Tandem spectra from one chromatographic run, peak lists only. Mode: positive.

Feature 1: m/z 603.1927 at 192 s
      M/Z  Relative
===================
  128.125       822
  129.100       790
  171.086       548
  245.134       677
  249.110       661
  250.110       532
  253.005       741
  275.050       854
  291.122       709
  319.116       564
  321.142       645
  343.976       580
  347.102       758
  359.164       580
  428.145       548
  431.132       661
  441.145       596
  457.769       516
  492.713       887
  512.781       999
  514.233       548
  516.180       790
  543.177       516
  557.342       774
  567.191       903
  582.230       516
  601.043       612
  601.169       661

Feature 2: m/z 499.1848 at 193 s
      M/Z  Relative
===================
  123.038       649
  137.069       816
  167.077       649
  182.049       733
  195.104       683
  206.995       649
  209.108       683
  255.160       766
  267.151       733
  268.161       700
  279.142       866
  285.005       666
  309.161       766
  315.077       733
  329.087       749
  338.172       733
  347.110       683
  357.119       683
  366.210       833
  417.102       866
  484.267       666
  490.282       799
  493.168       716
  496.178       999
  496.702       849
  497.199       799
  497.241       666
  497.272       766

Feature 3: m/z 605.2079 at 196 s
      M/Z  Relative
===================
  133.028       229
  180.902       382
  189.912       191
  216.977       218
  242.037       273
  261.116       191
  267.159       202
  286.094       202
  307.149       333
  309.158       202
  323.178       300
  325.201       268
  349.160       229
  351.182       197
  365.133       366
  386.131       218
  393.148       202
  401.120       197
  405.120       197
  430.145       202
  430.921       213
  437.686       268
  465.084       213
  507.284       229
  522.162       213
  534.707       251
  561.319       213
  603.207       999

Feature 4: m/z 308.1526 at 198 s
      M/Z  Relative
===================
  115.058       578
  133.102       765
  135.051       531
  148.087       734
  152.054       812
  155.048       624
  174.971       828
  209.119       578
  213.023       890
  219.026       624
  227.135       624
  229.101       999
  251.065       656
  263.037       609
  265.073       640
  272.817       812
  273.182       780
  276.094       562
  277.054       937
  288.121       624
  288.706       734
  289.153       765
  290.084       656
  291.181       984
  291.690       687
  292.159       687
  296.085       578
  306.082       843

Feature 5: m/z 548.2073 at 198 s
      M/Z  Relative
===================
   83.981       483
   88.000       439
  163.075       483
  185.075       395
  188.073       494
  221.054       450
  245.081       549
  261.113       417
  268.080       439
  281.161       395
  305.118       582
  307.153       834
  311.138       439
  323.164       483
  332.868       483
  337.115       582
  338.110       417
  371.079       516
  397.128       417
  417.179       516
  432.157       549
  459.184       538
  495.975       417
  500.168       417
  511.506       560
  530.954       406
  541.369       450
  546.199       999

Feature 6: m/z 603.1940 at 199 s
      M/Z  Relative
===================
  147.043       864
  151.042       881
  204.036       626
  227.015       881
  237.105       593
  243.134       677
  271.094       864
  297.038       745
  305.146       609
  313.086       643
  323.182       694
  327.173       660
  337.093       694
  347.366       711
  349.153       694
  381.111       864
  381.188       643
  385.057       593
  413.177       593
  439.771       762
  442.413       999
  474.121       593
  491.164       847
  513.196       660
  530.079       948
  543.701       660
  546.187       660
  557.187       728

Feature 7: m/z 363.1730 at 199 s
      M/Z  Relative
===================
  123.084       612
  134.075       677
  137.061       838
  175.081       660
  178.054       612
  180.223       660
  182.055       660
  187.040       854
  189.091       806
  203.127       725
  213.232       725
  228.108       709
  235.108       660
  239.073       774
  249.107       644
  257.074       725
  283.093       644
  290.183       644
  295.136       596
  312.154       612
  313.100       725
  313.132       596
  315.118       660
  324.776       999
  327.165       967
  335.214       886
  340.372       725
  363.170       774

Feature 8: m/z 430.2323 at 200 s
      M/Z  Relative
===================
  105.913       745
  123.117       808
  159.066       555
  186.141       587
  187.106       571
  209.073       539
  215.067       729
  216.128       682
  235.132       666
  235.156       523
  243.053       587
  249.151       587
  250.996       602
  266.135       539
  268.103       999
  277.081       840
  277.104       666
  279.052       682
  287.075       888
  292.098       523
  315.136       571
  331.069       935
  353.222       523
  359.062       523
  385.143       761
  415.137       682
  426.043       698
  427.253       555

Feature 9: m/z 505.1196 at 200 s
      M/Z  Relative
===================
  137.099       618
  164.918       634
  165.028       698
  195.171       571
  200.997       603
  207.101       698
  209.148       618
  210.148       618
  213.084       745
  249.108       682
  250.041       618
  267.153       745
  275.123       618
  281.138       571
  303.068       587
  305.029       745
  310.177       603
  337.145       650
  359.070       698
  401.257       904
  403.133       935
  444.119       587
  482.164       999
  502.129       967
  502.178       587
  503.017       761
  503.155       571
  503.262       618

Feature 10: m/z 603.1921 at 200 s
      M/Z  Relative
===================
   91.055       324
  129.100       298
  137.060       208
  180.228       214
  205.050       331
  237.142       311
  256.031       208
  268.107       350
  291.120       221
  321.139       188
  321.168       344
  343.139       266
  354.394       201
  365.130       467
  365.160       221
  383.142       188
  401.153       201
  405.197       208
  423.091       227
  427.043       227
  460.085       279
  480.661       253
  531.143       234
  564.295       246
  571.347       272
  600.217       292
  600.853       285
  603.200       999

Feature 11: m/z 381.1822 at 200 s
      M/Z  Relative
===================
  103.918       352
  122.048       344
  128.067       328
  182.149       328
  207.067       344
  211.096       319
  216.157       352
  225.190       360
  237.111       279
  239.070       483
  261.159       270
  265.080       442
  265.153       344
  267.146       418
  277.142       279
  293.096       442
  297.038       279
  301.241       270
  304.195       303
  333.130       418
  343.239       279
  344.228       491
  358.064       287
  359.134       360
  366.154       319
  378.822       410
  379.205       811
  381.185       999

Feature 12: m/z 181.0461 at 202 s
      M/Z  Relative
===================
   97.030       129
   97.969        88
  110.019       159
  111.035       102
  123.011       142
  141.958       406
  142.949       193
  154.056       105
  159.969       115
  160.065        78
  165.095       159
  181.049       999

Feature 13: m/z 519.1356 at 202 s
      M/Z  Relative
===================
  115.058       211
  137.053       166
  140.051       221
  173.219       181
  176.110       171
  181.063       211
  193.171       161
  225.046       171
  236.076       221
  252.031       161
  265.143       176
  277.101       196
  278.006       216
  278.883       221
  283.161       236
  319.141       176
  321.132       241
  323.150       186
  351.966       166
  371.743       166
  393.109       211
  428.220       211
  442.459       246
  464.133       206
  508.496       226
  517.227       191
  517.294       251
  519.131       999

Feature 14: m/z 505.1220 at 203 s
      M/Z  Relative
===================
  110.976       545
  123.119       488
  133.099       420
  137.096       863
  165.076       488
  181.047       443
  191.143       908
  210.160       534
  211.086       704
  211.173       431
  251.128       443
  258.714       840
  260.153       500
  261.117       522
  265.107       488
  265.162       500
  265.753       431
  267.157       999
  278.308       557
  295.137       454
  295.161       454
  305.112       466
  341.037       431
  360.063       534
  390.128       511
  442.099       431
  500.235       624
  503.102       488

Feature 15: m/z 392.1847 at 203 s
      M/Z  Relative
===================
  125.097       165
  133.061       131
  137.062       128
  144.036       187
  158.873       159
  175.944       187
  177.097       140
  189.065       144
  208.136       131
  219.813       156
  220.117       137
  221.113       140
  236.915       165
  245.072       156
  259.787       137
  260.150       999
  261.154       131
  279.128       150
  309.036       172
  315.182       137
  328.200       162
  335.120       178
  345.096       147
  361.167       187
  366.116       162
  376.216       131
  385.073       144
  390.167       134

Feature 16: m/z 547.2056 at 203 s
      M/Z  Relative
===================
  163.039       182
  171.120       194
  177.017       212
  179.073       329
  226.092       188
  265.136       194
  267.160       447
  284.142       176
  303.120       235
  307.121       176
  307.148       194
  313.094       235
  319.109       217
  337.102       223
  339.081       229
  367.190       200
  376.015       212
  386.069       223
  387.150       182
  409.141       200
  424.226       235
  479.179       212
  521.108       217
  527.123       200
  531.179       235
  544.282       176
  545.203       476
  547.212       999

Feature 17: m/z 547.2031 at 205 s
      M/Z  Relative
===================
  139.036       325
  144.103       374
  194.873       301
  195.054       366
  249.076       284
  259.104       447
  261.110       333
  265.142       455
  267.157       317
  269.173       349
  275.129       276
  284.132       292
  285.121       260
  307.180       333
  315.139       292
  382.215       349
  392.951       292
  411.160       455
  461.033       268
  468.658       366
  476.107       284
  484.311       390
  501.281       268
  509.982       431
  510.193       317
  526.314       455
  545.184       999
  545.202       902

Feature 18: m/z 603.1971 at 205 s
      M/Z  Relative
===================
  100.894       125
  112.990       178
  184.085       125
  205.086       107
  208.139       168
  219.011       185
  227.102       196
  233.031       103
  252.135       175
  285.139       157
  293.133       107
  325.135       118
  341.235       171
  347.147       111
  368.125       139
  371.117       185
  371.401       150
  389.184       125
  392.190       150
  401.117       143
  439.704       100
  441.158       139
  484.189       121
  502.548       136
  505.072       121
  509.937       196
  552.428       239
  603.205       999

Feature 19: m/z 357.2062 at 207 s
      M/Z  Relative
===================
   97.063       262
   97.971       279
  117.058       388
  124.124       246
  160.049       235
  184.099       224
  189.098       240
  194.035       246
  202.107       224
  210.061       268
  216.125       322
  250.153       655
  251.156       431
  263.066       257
  267.152       224
  290.074       349
  299.912       251
  302.143       273
  305.198       257
  311.106       257
  313.054       262
  313.118       311
  327.087       284
  327.115       404
  355.170       306
  355.283       240
  355.312       273
  357.209       999

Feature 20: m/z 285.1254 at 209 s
      M/Z  Relative
===================
  100.924       491
  100.972       491
  110.075       842
  131.073       561
  134.102       824
  163.067       824
  163.161       666
  165.040       473
  165.091       684
  173.130       508
  179.113       982
  181.121       789
  183.001       561
  202.008       701
  204.187       824
  210.099       719
  231.142       473
  242.092       999
  243.267       824
  257.239       613
  264.061       508
  266.145       631
  267.165       543
  268.168       473
  270.177       789
  283.107       649
  283.132       754
  283.146       596

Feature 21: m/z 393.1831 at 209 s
      M/Z  Relative
===================
  153.052       137
  156.105       168
  173.072       161
  181.044       120
  209.085       175
  209.145       120
  209.168       151
  245.099       130
  260.162       106
  295.120       113
  295.195       137
  301.151       196
  302.098       134
  309.119       175
  313.160       134
  319.098       155
  323.808       127
  324.160       137
  329.199       158
  337.964       209
  355.169       134
  357.074       137
  358.094       165
  363.268       100
  386.198       175
  390.371       106
  391.185       158
  393.187       999

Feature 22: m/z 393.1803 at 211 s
      M/Z  Relative
===================
  110.073       999
  150.075       799
  152.194       766
  167.063       749
  171.006       783
  178.091       633
  199.058       749
  200.089       882
  206.108       683
  218.119       732
  225.037       616
  225.154       683
  235.092       783
  244.091       749
  261.114       716
  264.139       616
  271.094       882
  301.096       683
  321.117       766
  328.893       766
  330.175       699
  331.164       683
  351.052       649
  352.209       766
  359.202       666
  366.199       633
  377.131       600
  381.123       633

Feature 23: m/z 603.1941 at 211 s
      M/Z  Relative
===================
   89.949        74
  124.866        72
  181.041        51
  187.079        66
  209.142        51
  217.080        60
  243.168        57
  251.201        62
  265.133       120
  266.106        49
  267.153        58
  274.912        62
  279.129        61
  310.230        57
  315.164        61
  321.142        54
  343.110        58
  349.119        54
  358.275        55
  365.118        62
  391.138        65
  488.288        62
  519.174        57
  520.672        79
  529.758        74
  537.012        62
  600.268        64
  603.202       999

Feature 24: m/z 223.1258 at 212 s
      M/Z  Relative
===================
  108.859       769
  117.065       868
  125.099       229
  129.082       589
  141.094       786
  148.053       655
  165.091       720
  171.125       999
  172.081       966
  177.088       491
  179.065       737
  189.918       458
  198.126       377
  204.932       688
  207.058       622
  221.110       737

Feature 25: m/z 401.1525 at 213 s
      M/Z  Relative
===================
  167.068       758
  173.068       717
  187.070       338
  209.064       298
  216.081       298
  217.090       741
  219.102       306
  221.095       379
  223.046       387
  247.097       346
  252.132       306
  277.103       314
  281.080       443
  291.123       346
  293.081       354
  305.080       395
  315.079       387
  316.136       314
  323.119       314
  330.105       395
  337.100       427
  347.165       346
  351.133       411
  352.115       370
  372.160       451
  373.163       387
  379.406       322
  383.146       999

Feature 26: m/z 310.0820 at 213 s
      M/Z  Relative
===================
  107.090       321
  109.060       376
  127.108       315
  133.104       301
  139.113       342
  141.984       363
  142.124       335
  149.057       294
  153.052       294
  181.049       321
  191.005       321
  193.052       390
  211.080       321
  228.098       321
  237.126       321
  250.075       328
  251.197       342
  251.276       294
  263.889       315
  271.155       308
  275.086       431
  275.155       342
  291.119       301
  291.173       582
  295.194       492
  307.160       342
  308.160       356
  310.081       999

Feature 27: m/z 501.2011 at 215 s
      M/Z  Relative
===================
  120.835       409
  163.070       469
  167.064       469
  184.039       710
  217.094       482
  217.165       433
  223.085       433
  235.129       746
  247.063       542
  290.023       397
  290.722       590
  303.060       446
  308.154       421
  313.146       421
  330.110       482
  344.105       469
  349.089       421
  353.996       421
  357.141       421
  382.067       433
  391.146       337
  404.700       554
  406.131       505
  408.135       662
  498.175       686
  499.194       999
  499.309       494
  499.478       385

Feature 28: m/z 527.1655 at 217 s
      M/Z  Relative
===================
  122.037       248
  126.063       282
  134.901       277
  137.055       260
  140.051       288
  142.025       237
  153.059       254
  156.075       344
  181.050       999
  185.083       260
  199.061       423
  200.058       248
  202.113       254
  203.153       265
  224.130       248
  255.133       288
  263.072       260
  325.102       395
  341.126       282
  343.104       581
  344.104       243
  389.749       254
  416.061       254
  463.270       265
  467.228       248
  524.206       282
  525.227       310
  525.281       260

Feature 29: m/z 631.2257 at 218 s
      M/Z  Relative
===================
  151.040       505
  154.120       419
  207.063       408
  227.055       419
  237.083       494
  249.057       376
  266.093       376
  295.078       505
  301.071       451
  302.111       376
  306.939       430
  323.192       505
  332.123       505
  343.104       440
  364.190       505
  365.122       505
  365.201       419
  367.109       548
  401.108       408
  415.153       440
  423.266       548
  461.071       419
  471.069       419
  512.226       473
  578.657       623
  587.303       387
  626.698       398
  631.229       999

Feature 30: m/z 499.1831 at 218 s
      M/Z  Relative
===================
  135.031       999
  155.040       845
  167.069       711
  169.045       961
  181.048       865
  209.154       845
  237.071       884
  255.111       845
  295.082       634
  299.041       845
  307.156       980
  317.143       692
  318.661       653
  348.167       768
  367.217       711
  387.165       903
  388.109       768
  397.148       692
  416.208       692
  461.306       749
  474.558       826
  481.154       749
  482.294       922
  496.139       692
  496.254       903
  496.702       768
  497.177       672
  497.271       730

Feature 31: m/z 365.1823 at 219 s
      M/Z  Relative
===================
  137.056       817
  151.118       781
  159.066       745
  167.072       672
  198.126       654
  221.089       654
  242.114       890
  263.722       836
  271.103       854
  273.303       763
  276.772       654
  284.065       999
  287.095       981
  289.082       799
  291.153       690
  297.154       854
  300.905       726
  317.135       963
  318.178       726
  320.062       999
  345.169       726
  345.195       690
  347.184       999
  348.112       708
  352.037       745
  353.970       890
  363.177       690
  363.223       763

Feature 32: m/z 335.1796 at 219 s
      M/Z  Relative
===================
   80.964       168
  128.964       218
  135.084       237
  137.059       163
  138.066       193
  143.101       198
  145.082       341
  151.049       193
  161.081       183
  167.020       188
  167.041       188
  167.071       208
  202.096       158
  211.124       173
  220.090       178
  221.110       228
  226.017       178
  236.119       257
  247.063       178
  257.061       223
  258.076       272
  271.756       168
  289.061       173
  295.188       198
  319.180       178
  333.165       425
  333.209       178
  335.183       999

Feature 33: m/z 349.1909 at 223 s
      M/Z  Relative
===================
  126.994       754
  133.177       655
  142.037       917
  174.087       655
  181.052       671
  205.084       754
  211.096       688
  224.226       671
  234.085       655
  237.111       704
  250.151       671
  263.124       557
  271.107       688
  275.166       917
  277.134       770
  279.052       573
  292.098       557
  311.092       639
  317.064       573
  325.078       557
  329.131       557
  329.171       671
  331.047       786
  333.171       573
  334.202       704
  347.117       819
  347.151       721
  347.197       999

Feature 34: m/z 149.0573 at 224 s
      M/Z  Relative
===================
  105.034       300
  118.051        41
  122.106        82
  129.952       158
  130.009        95
  145.963       135
  147.079        60
  149.060       999

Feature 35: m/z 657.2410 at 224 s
      M/Z  Relative
===================
  143.092       141
  161.141       125
  174.950       119
  180.998       127
  181.050       999
  182.054       207
  189.088       130
  192.116       119
  199.061       252
  211.101       127
  238.087       122
  247.126       153
  281.131       119
  307.149       130
  325.094       258
  339.183       159
  343.100       325
  347.151       139
  365.187       170
  366.142       136
  448.175       122
  470.155       139
  498.669       139
  510.198       159
  570.025       144
  578.232       167
  606.659       147
  622.854       170

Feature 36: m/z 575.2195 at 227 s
      M/Z  Relative
===================
  135.904       135
  141.108       158
  160.990       120
  170.106       152
  193.115       161
  196.993       111
  211.055       103
  227.093       111
  231.987       103
  233.074       231
  254.130       114
  259.129       103
  263.140       138
  265.139       103
  267.061       149
  307.145       108
  363.052       105
  363.143       146
  363.181       105
  365.136       999
  365.192       226
  365.734       103
  366.147       384
  375.050       114
  417.159       108
  422.227       138
  459.099       117
  517.144       146

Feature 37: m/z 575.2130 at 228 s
      M/Z  Relative
===================
  143.078       185
  223.083       253
  233.080       180
  235.132       195
  240.964       171
  240.997       205
  262.012       171
  265.062       185
  266.145       161
  285.176       175
  291.170       166
  295.127       224
  303.109       166
  345.133       185
  347.099       175
  351.168       161
  363.132       161
  365.137       999
  366.131       180
  367.144       166
  390.135       312
  397.180       185
  413.258       200
  435.167       205
  439.141       210
  481.294       180
  493.713       224
  572.270       161

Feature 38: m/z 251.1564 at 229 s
      M/Z  Relative
===================
   77.971       260
  106.922       657
  115.963       575
  119.085       684
  125.053       465
  133.967       575
  137.083       999
  143.002       629
  151.076       451
  175.113       575
  180.076       616
  201.034       547
  207.055       520
  207.947       684
  209.076       451
  209.108       260
  209.154       862
  212.977       575
  215.058       643
  228.108       643
  249.108       931
  249.147       999
  249.186       671

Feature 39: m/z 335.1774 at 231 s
      M/Z  Relative
===================
   85.026       348
  113.026        96
  131.000       303
  163.055       444
  177.086       303
  191.154       422
  195.107       363
  221.078        67
  223.097       348
  225.109       229
  235.129       326
  244.138       370
  253.100       392
  260.175       348
  263.095       259
  275.159       281
  287.220       274
  288.132       274
  291.982       363
  301.140       333
  312.038       229
  316.359       252
  317.078       229
  325.756       244
  333.170       496
  333.224       266
  335.179       999

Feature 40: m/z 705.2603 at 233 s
      M/Z  Relative
===================
   96.050       167
  133.049       123
  137.064       164
  139.064       152
  168.831       132
  181.050       999
  182.054       234
  183.050       129
  199.059       240
  224.094       120
  280.200       149
  289.075       129
  307.082       173
  318.086       123
  325.110       120
  327.143       188
  339.132       120
  343.102       372
  351.218       120
  371.102       120
  374.172       146
  375.197       155
  394.234       138
  403.168       123
  435.212       170
  471.130       132
  503.168       123
  519.183       120

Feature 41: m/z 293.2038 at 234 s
      M/Z  Relative
===================
   75.019       327
  109.068       654
  123.110       654
  129.071       224
  143.111       672
  149.137       568
  165.089       689
  167.140       448
  181.086       792
  182.079       603
  193.124       758
  194.101       706
  204.090       999
  233.085       396
  255.204       568
  260.085       706
  264.168       620
  268.090       517
  271.113       723
  274.163       689
  276.111       482
  276.203       620
  277.097       637
  278.314       207
  284.891       327
  291.109       792
  291.167       844
  291.221       431

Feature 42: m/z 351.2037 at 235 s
      M/Z  Relative
===================
   96.977       401
  111.079       248
  137.092       292
  175.864       241
  183.117       336
  193.085       277
  201.126       336
  203.067       299
  217.138       328
  221.099       481
  239.131       263
  245.112       357
  251.130       336
  271.119       255
  289.142       394
  292.169       299
  299.175       394
  303.008       350
  303.195       700
  309.133       270
  310.050       255
  315.166       379
  318.181       255
  326.079       299
  334.201       394
  349.157       284
  349.196       999
  349.241       328

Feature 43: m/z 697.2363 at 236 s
      M/Z  Relative
===================
  119.085       644
  127.039       644
  222.126       757
  225.135       967
  267.169       661
  268.129       757
  268.172       661
  325.085       709
  338.216       677
  339.146       644
  355.113       709
  371.079       934
  405.096       693
  407.170       854
  414.200       870
  433.246       709
  434.258       918
  452.233       999
  471.217       628
  546.359       644
  548.687       790
  560.353       741
  579.271       757
  594.129       628
  612.677       628
  614.186       644
  695.369       693
  695.391       693

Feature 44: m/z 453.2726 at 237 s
      M/Z  Relative
===================
   98.982       257
  153.054       210
  161.051       219
  185.086       182
  189.074       210
  191.074       177
  210.047       210
  223.133       196
  227.072       177
  249.110       238
  259.165       191
  271.175       243
  276.094       247
  289.173       341
  296.187       177
  323.178       177
  336.133       182
  338.165       219
  379.104       182
  381.208       210
  400.101       210
  403.112       191
  414.358       205
  421.123       196
  435.268       233
  435.860       219
  451.262       999
  453.279       980

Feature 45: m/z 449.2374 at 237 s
      M/Z  Relative
===================
   97.034       588
  103.055       470
  155.040       446
  162.105       588
  205.123       623
  224.097       458
  235.077       435
  239.030       458
  241.105       999
  249.054       494
  255.121       446
  265.152       458
  293.099       540
  293.136       552
  300.930       588
  317.206       435
  327.137       540
  335.177       517
  335.203       470
  339.157       494
  351.175       529
  352.216       458
  353.076       446
  364.776       576
  382.873       588
  431.202       576
  433.250       893
  447.290       458

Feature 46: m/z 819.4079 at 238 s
      M/Z  Relative
===================
  206.057       480
  279.019       322
  308.109       409
  309.207       307
  325.192       283
  369.122       315
  391.004       338
  397.124       330
  409.209       299
  435.174       338
  451.260       275
  468.249       330
  471.156       378
  554.123       354
  596.358       307
  625.399       425
  626.194       433
  640.189       338
  652.718       464
  696.168       299
  728.140       291
  757.217       338
  784.230       338
  785.541       378
  816.470       354
  817.264       330
  817.728       362
  819.417       999

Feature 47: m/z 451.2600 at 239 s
      M/Z  Relative
===================
  167.136       811
  210.113       579
  223.139       666
  225.144       637
  237.040       680
  238.111       709
  242.068       695
  247.132       666
  249.151       608
  249.239       709
  251.125       738
  276.173       565
  279.125       680
  293.194       579
  306.054       724
  317.121       738
  323.217       753
  331.115       666
  333.900       724
  340.842       724
  364.153       724
  370.125       579
  377.730       579
  381.223       811
  392.213       550
  411.015       565
  421.851       550
  449.248       999

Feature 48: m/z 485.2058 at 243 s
      M/Z  Relative
===================
   93.072       217
   98.135       312
  165.092       221
  183.031       181
  188.085       176
  214.172       181
  214.907       199
  218.067       203
  245.056       199
  259.120       176
  265.172       185
  279.157       194
  282.166       181
  293.215       203
  296.123       285
  307.191       181
  319.123       249
  337.138       185
  349.201       230
  394.077       217
  423.075       199
  441.155       221
  442.157       194
  476.920       221
  480.792       208
  483.165       335
  483.221       212
  485.208       999

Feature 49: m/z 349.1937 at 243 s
      M/Z  Relative
===================
  149.951       179
  163.106       237
  197.136       208
  199.147       260
  230.129       237
  249.095       237
  267.163       185
  275.057       294
  275.202       185
  279.738       352
  291.157       254
  297.182       121
  299.068       133
  307.173       277
  307.257       173
  313.171       173
  315.179       271
  332.226       306
  333.165       266
  340.802       167
  347.183       537
  347.262       248
  349.195       999

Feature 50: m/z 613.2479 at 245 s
      M/Z  Relative
===================
  137.097       285
  149.130       301
  178.974       215
  193.119       226
  222.118       317
  233.083       252
  255.099       220
  267.058       279
  267.154       220
  305.150       236
  309.168       215
  365.141       204
  373.164       231
  381.119       236
  437.146       365
  441.158       999
  442.152       398
  442.185       199
  446.248       279
  459.667       306
  507.885       242
  509.663       322
  567.111       252
  577.118       279
  596.606       242
  605.698       274
  610.645       295
  611.352       338

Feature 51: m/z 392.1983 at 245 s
      M/Z  Relative
===================
  119.048       839
  155.105       678
  172.058       732
  199.147       589
  205.894       749
  217.153       607
  220.992       678
  221.116       821
  231.051       714
  237.086       660
  240.075       999
  244.110       785
  245.130       767
  258.134       660
  280.160       589
  281.127       464
  297.027       589
  299.179       464
  301.756       928
  305.178       553
  307.055       785
  315.189       874
  316.122       910
  319.155       732
  369.700       803
  389.860       482
  390.230       589
  390.438       660

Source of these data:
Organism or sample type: Homo sapiens
Instrument: maXis
Preparation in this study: Moist swabs (50% ethanol), extracted in ethanol-water (1:1); reverse-phase C18 LC, ESI positive, Bruker maXis Impact MS/MS.
Run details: clinical group: healthy; method: electrospray ionization (positive), C18 reverse phase, maXis Impact; material: skin swab; extract: ethanol-water (1:1)
Study: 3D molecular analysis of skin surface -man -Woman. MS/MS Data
